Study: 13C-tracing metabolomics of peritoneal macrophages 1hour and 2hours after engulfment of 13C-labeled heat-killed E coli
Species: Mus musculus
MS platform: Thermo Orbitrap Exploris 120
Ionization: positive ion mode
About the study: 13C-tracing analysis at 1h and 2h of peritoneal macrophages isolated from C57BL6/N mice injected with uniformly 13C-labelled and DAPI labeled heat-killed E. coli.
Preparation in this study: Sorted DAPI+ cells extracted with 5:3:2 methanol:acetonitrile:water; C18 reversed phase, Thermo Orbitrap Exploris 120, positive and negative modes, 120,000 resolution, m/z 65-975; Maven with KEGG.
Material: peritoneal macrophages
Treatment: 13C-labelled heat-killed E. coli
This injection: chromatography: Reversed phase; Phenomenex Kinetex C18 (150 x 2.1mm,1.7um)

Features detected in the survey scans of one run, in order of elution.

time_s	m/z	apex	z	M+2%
109	590.280	1.2e5	-	-
109	68.993	1.1e5	-	-
109	181.996	1.0e5	-	-
109	76.039	7.2e4	-	-
109	155.993	6.9e4	-	-
109	131.974	2.1e5	-	-
109	119.086	1.4e5	-	-
109	906.397	1.2e5	-	-
109	343.212	1.2e5	-	-
109	116.524	1.1e5	-	-
109	364.241	7.5e4	-	-
109	143.997	5.7e4	-	-
109	178.991	1.8e5	-	-
109	167.999	1.3e5	-	-
109	172.133	9.1e4	-	-
109	123.040	7.6e4	-	-
109	194.115	7.1e4	-	-
110	353.117	6.7e5	1	-
110	118.086	2.3e5	-	-
110	122.547	1.8e5	-	-
110	112.520	1.7e5	-	-
110	257.168	1.2e5	-	-
110	191.001	9.0e4	-	-
110	902.532	6.0e4	-	-
110	309.127	3.2e5	-	-
110	88.509	1.7e5	-	-
110	185.154	1.6e5	-	-
110	174.953	1.1e5	-	-
110	217.957	6.4e4	-	-
110	70.013	5.8e4	-	-
110	269.172	5.4e4	-	-
110	285.131	4.6e4	-	-
110	115.075	7.2e5	1	-
110	273.167	1.1e5	-	-
110	241.180	8.9e4	-	-
110	155.994	5.7e4	-	-
110	166.991	5.6e4	-	-
110	346.009	5.4e4	-	-
110	259.190	4.9e4	-	-
110	119.536	4.6e4	-	-
111	94.045	5.3e5	-	-
111	172.956	3.3e5	-	-
111	112.519	2.1e5	-	-
111	404.236	1.2e5	-	-
111	251.185	8.7e4	-	-
111	281.172	7.3e4	-	-
111	223.180	1.7e5	-	-
111	137.133	1.3e5	-	-
111	235.094	1.2e5	-	-
111	519.138	9.9e4	-	-
111	165.983	9.7e4	-	-
111	100.014	9.3e4	-	-
111	305.153	7.7e4	-	-
111	97.065	6.8e4	-	-
111	201.185	6.2e4	-	-
111	140.951	5.1e4	-	-
111	217.180	2.2e5	-	-
111	157.988	4.7e4	-	-
111	218.121	3.4e5	-	-
111	90.009	1.7e5	-	-
111	448.291	8.4e4	-	-
111	269.136	7.5e4	-	-
111	464.322	5.6e4	-	-
111	223.130	4.5e4	-	-
111	352.233	4.4e4	-	-
111	213.983	4.4e4	-	-
112	441.246	6.0e5	1	-
112	100.510	5.6e5	-	-
112	401.253	1.3e5	-	-
112	445.277	1.2e5	-	-
112	271.115	7.3e4	-	-
112	405.285	7.1e4	-	-
112	339.142	4.8e4	-	-
112	181.122	4.4e4	-	-
112	267.157	4.3e4	-	-
112	806.098	4.3e4	-	-
112	118.528	2.1e5	-	-
112	303.058	1.7e5	-	-
112	120.026	8.3e4	-	-
112	207.186	7.0e4	-	-
112	309.206	7.0e4	-	-
112	423.295	6.8e4	-	-
112	839.563	5.9e4	-	-
112	125.096	4.6e4	-	-
112	184.115	4.4e4	-	-
112	246.243	3.4e5	1	-
112	99.014	3.0e5	-	-
112	111.519	2.5e5	-	-
112	239.162	2.3e5	-	-
112	291.196	1.2e5	-	-
112	187.133	1.1e5	-	-
112	238.090	8.0e4	-	-
112	128.107	7.3e4	-	-
112	321.069	5.2e4	-	-
113	114.074	7.3e5	-	-
113	199.169	5.1e5	1	-
113	345.227	3.7e5	1	-
113	300.290	1.3e5	-	-
113	184.485	1.1e5	-	-
113	329.159	7.3e4	-	-
113	297.055	5.5e4	-	-
113	339.289	4.9e4	-	-
113	153.993	4.5e4	-	-
113	433.735	5.3e4	-	-
113	202.126	5.2e4	-	-
113	299.053	4.6e4	-	-
113	337.125	1.4e5	-	-
113	359.107	1.1e5	-	-
113	152.995	7.8e4	-	-
113	183.988	6.0e4	-	-
113	78.999	4.3e4	-	-
113	331.209	4.3e4	-	-
113	127.112	8.7e5	1	-
113	145.122	2.9e5	-	-
113	167.107	6.1e4	-	-
113	283.188	5.9e4	-	-
113	133.975	5.2e4	-	-
113	382.183	4.7e4	-	-
113	243.196	4.6e4	-	-
114	163.133	4.9e5	1	-
114	109.023	4.4e5	-	-
114	174.957	1.7e5	-	-
114	107.071	8.6e4	-	-
114	180.990	6.9e4	-	-
114	212.165	6.6e4	-	-
114	230.175	5.3e4	-	-
114	176.954	4.4e4	-	-
114	110.522	5.8e5	-	-
114	403.233	5.7e5	-	-
114	115.964	3.4e5	-	-
114	302.305	1.7e5	1	-
114	229.141	1.1e5	-	-
114	165.991	9.5e4	-	-
114	791.563	5.9e4	-	-
114	337.279	5.7e4	-	-
114	176.952	5.7e4	-	-
114	143.959	5.5e4	-	-
114	166.112	5.3e4	-	-
114	186.981	2.7e5	-	-
114	339.285	2.3e5	-	-
114	207.159	1.1e5	-	-
114	331.248	9.0e4	-	-
114	279.019	7.8e4	-	-
114	183.138	7.0e4	-	-
114	454.274	4.8e4	-	-
114	215.983	4.8e4	-	-
114	367.209	6.5e5	1	-
114	156.991	4.7e5	1	46
114	327.217	3.9e5	1	-
114	349.258	2.0e5	1	-
114	130.522	1.8e5	-	-
114	141.983	1.7e5	-	-
114	117.960	1.4e5	-	-
114	313.237	9.1e4	-	-
114	390.285	8.7e4	-	-
114	411.304	6.9e4	-	-
114	786.448	5.7e4	-	-
114	188.978	5.1e4	-	-
115	91.505	2.5e5	-	-
115	371.240	1.5e5	1	-
115	213.185	1.3e5	-	-
115	251.162	6.7e4	-	-
115	233.078	6.6e4	-	-
115	253.177	4.6e4	-	-
115	111.522	6.8e5	-	-
115	232.137	4.8e5	1	-
115	526.293	1.2e5	-	-
115	114.017	1.1e5	-	-
115	841.578	8.3e4	-	-
115	183.078	7.5e4	-	-
115	353.145	7.5e4	-	-
115	235.147	5.7e4	-	-
115	252.973	4.9e4	-	-
115	219.195	8.7e4	-	-
115	119.528	7.1e4	-	-
115	293.095	6.8e4	-	-
115	160.043	5.9e4	-	-
115	216.196	5.2e4	-	-
115	176.071	5.0e4	-	-
116	335.106	1.3e5	-	-
116	113.017	4.1e5	-	-
116	112.520	2.8e5	-	-
116	140.996	8.0e4	-	-
116	222.146	5.0e4	-	-
116	200.164	4.7e4	-	-
116	90.507	7.0e5	-	-
116	790.560	1.1e5	-	-
116	413.247	1.1e5	-	-
116	200.237	9.0e4	-	-
116	376.233	5.8e4	-	-
116	423.235	5.0e4	-	-
116	420.259	4.8e4	-	-
116	524.371	6.6e5	-	-
116	244.191	4.4e5	1	-
116	226.180	4.1e5	1	-
116	109.522	2.5e5	-	-
116	266.173	2.3e5	-	-
116	130.533	1.9e5	-	-
116	400.265	8.6e4	-	-
116	367.173	6.6e4	-	-
